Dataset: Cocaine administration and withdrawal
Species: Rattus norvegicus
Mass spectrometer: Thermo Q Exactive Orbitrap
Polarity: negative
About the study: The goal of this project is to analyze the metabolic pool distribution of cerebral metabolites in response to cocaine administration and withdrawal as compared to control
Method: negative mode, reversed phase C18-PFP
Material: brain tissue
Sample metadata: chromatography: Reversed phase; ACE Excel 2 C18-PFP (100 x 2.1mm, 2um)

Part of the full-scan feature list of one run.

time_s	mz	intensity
291	172.1	5.7e3
291	339.4	5.7e3
291	857.3	2.3e4
291	861.3	6.0e3
292	335.2	3.5e4
292	999.8	2.5e4
292	325.3	9.1e3
292	453.4	6.8e3
292	877.1	5.8e3
292	337.3	1.8e4
292	441.3	1.3e4
292	419.2	1.2e4
292	856.9	1.1e4
292	694.6	1.0e4
292	346.5	6.8e3
293	239.2	9.8e3
293	505.3	7.2e3
293	455.4	3.5e4
293	287.2	3.2e4
293	477.3	9.4e3
293	383.3	8.7e3
293	180.2	6.9e3
293	431.3	6.9e3
294	394.3	1.5e4
294	837.7	9.7e3
294	395.3	9.0e3
294	481.0	7.6e3
294	229.1	2.7e4
294	520.4	1.2e4
294	228.4	8.9e3
294	481.2	8.5e3
294	298.3	7.3e3
294	537.5	6.6e3
294	847.4	6.4e3
294	381.3	2.9e4
294	236.2	2.7e4
294	195.2	1.7e4
294	235.3	1.2e4
294	357.4	8.6e3
294	374.2	8.4e3
294	324.4	7.7e3
294	307.3	7.0e3
294	908.6	6.0e3
294	439.2	5.9e3
294	163.1	5.8e3
295	187.3	1.8e4
295	380.2	1.4e4
295	281.2	1.3e4
295	257.3	1.1e4
295	890.4	9.7e3
295	303.1	7.4e3
295	316.3	7.0e3
295	282.3	6.8e3
295	500.8	6.3e3
295	620.4	6.3e3
295	433.3	1.3e4
295	260.1	8.6e3
296	311.3	2.3e4
296	183.1	1.1e4
296	483.3	7.9e3
296	536.5	7.1e3
296	376.3	3.1e4
296	297.2	3.1e4
296	848.3	1.3e4
296	299.3	8.2e3
296	565.3	6.5e3
296	461.3	6.1e3
297	250.2	1.7e4
297	335.2	1.6e4
297	265.2	1.7e4
297	253.2	1.7e4
297	272.9	7.2e3
298	339.3	2.0e4
298	319.3	2.0e4
298	211.2	9.3e3
298	399.2	1.3e4
298	309.3	1.1e4
298	356.6	9.8e3
298	207.1	9.6e3
298	385.3	9.2e3
298	344.2	8.5e3
298	457.4	7.1e3
298	765.5	7.0e3
298	451.4	6.5e3
298	203.2	6.0e3
298	312.3	5.8e3
299	400.4	2.2e4
299	449.2	1.7e4
299	382.2	1.2e4
299	380.1	1.1e4
299	412.9	9.2e3
299	248.3	2.1e4
299	519.3	2.0e4
299	325.2	2.0e4
299	536.4	1.6e4
299	277.2	1.2e4
299	474.9	1.0e4
299	583.4	9.7e3
299	604.0	6.7e3
299	602.1	6.0e3
300	195.1	2.9e4
300	990.7	1.0e4
300	486.2	9.7e3
300	625.3	7.1e3
300	857.4	7.0e3
300	989.5	6.3e3
300	656.5	6.0e3
300	464.4	1.5e4
300	343.3	1.4e4
300	287.2	1.0e4
300	896.4	5.8e3
301	465.3	1.3e4
301	903.4	1.2e4
301	619.0	9.1e3
301	849.5	7.1e3
301	257.3	3.6e4
301	292.1	3.5e4
301	815.4	3.2e4
301	943.4	2.8e4
301	239.2	2.4e4
301	539.1	2.3e4
301	453.2	1.8e4
301	429.3	1.7e4
301	596.9	1.6e4
301	859.6	1.5e4
301	513.1	1.4e4
301	924.6	1.1e4
301	553.2	9.6e3
301	700.4	8.4e3
301	446.5	7.9e3
301	370.4	6.4e3
301	889.4	6.3e3
301	549.3	6.0e3
302	447.2	3.1e4
302	215.3	2.6e4
302	211.1	2.2e4
302	313.3	1.4e4
302	946.5	1.2e4
302	217.2	1.1e4
302	571.1	1.0e4
302	629.3	1.0e4
302	552.4	7.0e3
302	443.2	6.1e3
302	996.2	6.0e3
302	449.2	3.1e4
302	872.9	1.9e4
302	341.4	1.5e4
302	268.3	1.1e4
302	151.0	7.3e3
302	532.3	6.4e3
302	415.2	6.0e3
302	533.3	5.9e3
302	342.4	5.8e3
302	285.0	3.8e4
302	299.0	3.6e4
302	235.2	2.5e4
302	334.6	1.3e4
302	958.1	5.7e3
303	607.5	2.8e4
303	392.9	2.4e4
303	680.6	1.5e4
303	289.1	1.2e4
303	509.5	1.2e4
303	417.2	1.2e4
303	531.3	1.1e4
303	986.7	9.1e3
303	511.4	6.9e3
303	432.8	6.8e3
303	637.3	1.0e4
303	899.7	7.1e3
303	864.4	6.5e3
303	631.3	6.4e3
303	827.0	6.1e3
303	565.6	6.0e3
304	230.2	1.7e4
304	358.1	1.0e4
304	442.7	1.0e4
304	273.9	8.9e3
304	377.3	7.4e3
304	904.7	7.4e3
304	439.2	6.2e3
304	962.5	6.0e3
304	665.1	5.8e3
304	909.6	1.1e4
304	564.6	7.8e3
304	396.3	6.9e3
304	925.2	6.5e3
304	441.4	6.5e3
304	379.0	5.8e3
304	472.7	5.8e3
305	361.0	2.2e4
305	115.0	1.5e4
305	266.5	1.5e4
305	101.0	1.2e4
305	401.2	1.1e4
305	922.8	9.6e3
305	405.2	8.7e3
305	437.2	6.9e3
305	633.5	6.9e3
305	354.2	6.7e3
305	502.1	6.0e3
305	657.6	5.9e3
305	848.9	5.7e3
305	185.0	3.5e4
305	385.3	1.2e4
305	205.2	9.2e3
305	938.1	7.1e3
305	898.7	7.1e3
305	643.3	5.7e3
305	353.2	7.6e3
305	919.4	6.3e3
306	209.1	2.1e4
306	517.3	1.3e4
306	412.4	1.1e4
306	480.3	8.7e3
306	601.6	6.4e3
306	610.4	6.3e3
306	265.3	3.1e4
306	356.6	1.2e4
306	382.4	1.1e4
306	245.2	1.1e4
306	889.5	8.5e3
306	848.0	7.6e3
306	509.0	7.1e3
306	367.3	6.3e3
306	687.6	5.7e3
307	315.3	2.7e4
307	939.2	1.6e4
307	979.9	8.2e3
307	738.9	6.3e3
307	745.2	6.2e3
307	841.7	6.1e3
307	301.1	2.7e4
307	886.6	8.1e3
307	950.2	7.7e3
307	742.2	7.2e3
307	746.1	6.1e3
307	653.2	5.8e3
307	681.4	3.7e4
307	463.3	2.2e4
307	336.5	1.0e4
307	997.0	6.8e3
307	611.3	6.8e3
307	704.2	6.2e3
307	915.6	6.2e3
307	725.2	6.0e3
308	498.4	2.6e4
308	329.2	2.2e4
308	337.2	2.1e4
308	288.2	1.7e4
308	975.3	1.4e4
308	233.2	1.2e4
308	860.4	1.1e4
308	739.7	9.3e3
308	362.3	8.0e3
308	859.6	8.0e3
308	703.3	7.9e3
308	460.5	7.2e3
308	847.5	6.7e3
308	432.2	6.6e3
308	879.3	6.3e3
308	434.4	5.7e3
308	679.2	3.7e4
308	290.2	3.3e4
308	229.0	1.9e4
308	795.9	1.3e4
308	701.1	1.3e4
308	417.2	1.0e4
308	420.2	9.3e3
308	891.2	6.3e3
308	903.3	6.3e3
308	865.6	5.7e3
309	448.4	2.4e4
309	740.6	1.7e4
309	479.3	1.4e4
309	449.3	1.3e4
309	951.3	1.3e4
309	304.2	1.2e4
309	974.1	1.2e4
309	93.0	1.1e4
309	416.2	1.1e4
309	492.7	1.1e4
309	754.8	1.0e4
309	447.4	9.1e3
309	784.8	8.6e3
309	235.2	1.5e4
309	305.3	1.4e4
309	430.2	1.1e4
309	355.2	1.0e4
309	992.3	9.0e3
309	236.2	7.6e3
309	836.5	6.4e3
310	319.3	3.6e4
310	457.3	3.0e4
310	475.1	2.0e4
310	493.3	1.0e4
310	408.4	8.7e3
310	639.2	8.5e3
310	708.5	7.8e3
310	904.6	6.7e3
310	719.8	6.0e3
310	335.1	1.6e4
310	381.3	1.1e4
310	459.5	1.0e4
310	727.6	1.0e4
310	129.0	9.4e3
310	314.6	8.7e3
310	799.1	8.6e3
310	880.9	8.5e3
310	487.4	8.2e3
310	798.3	7.9e3
310	911.4	7.5e3
310	507.2	7.4e3
310	808.8	7.3e3
310	390.2	7.1e3
310	593.2	6.8e3
310	559.4	6.4e3
310	323.2	6.3e3
310	741.5	6.0e3
310	765.7	5.9e3
310	806.9	5.9e3
310	402.1	2.4e4
310	872.6	1.7e4
310	788.5	1.2e4
310	203.1	1.0e4
310	850.7	8.6e3
310	982.2	8.1e3
310	173.1	7.4e3
310	721.4	7.1e3
310	525.5	7.0e3
310	488.3	7.0e3
310	787.2	6.6e3
310	913.4	6.4e3
310	688.4	6.3e3
310	623.3	6.1e3
311	766.7	2.0e4
311	343.3	1.7e4
311	956.4	1.3e4
311	705.3	1.3e4
311	363.0	1.2e4
311	284.4	1.2e4
311	523.4	8.0e3
311	510.4	7.7e3
311	169.1	7.7e3
311	830.6	6.4e3
311	991.6	5.8e3
311	263.2	3.2e4
311	427.4	1.9e4
311	359.4	1.7e4
311	645.9	1.4e4
311	384.3	1.3e4
311	951.5	1.2e4
311	264.4	1.1e4
311	95.0	9.3e3
311	748.3	8.6e3
311	163.1	8.0e3
311	530.4	7.9e3
311	998.3	7.6e3
311	360.3	7.6e3
311	761.0	6.0e3
311	291.2	2.4e4
311	417.3	1.8e4
311	978.3	1.6e4
311	292.3	1.4e4
311	433.3	1.1e4
311	751.6	1.1e4
311	954.7	1.0e4
311	855.9	8.6e3
311	266.3	8.6e3
311	320.3	7.8e3
311	379.2	7.3e3
311	728.5	7.0e3
311	953.1	6.3e3
311	981.5	6.1e3
312	370.3	1.6e4
312	350.7	8.9e3
312	972.7	7.8e3
312	964.3	7.3e3
312	443.3	7.0e3
312	871.4	6.8e3
312	455.3	6.8e3
312	375.2	6.7e3
312	419.2	6.4e3
312	267.2	2.4e4
312	287.2	1.7e4
312	387.0	1.7e4
312	886.2	1.3e4
312	541.4	1.3e4
312	195.2	1.1e4
312	278.3	8.3e3
312	648.7	7.8e3
312	762.6	6.5e3
312	814.4	5.8e3
313	461.3	2.3e4
313	979.2	2.1e4
313	277.3	1.9e4
313	243.2	1.4e4
313	863.4	1.3e4
313	835.7	1.1e4
313	924.2	8.9e3
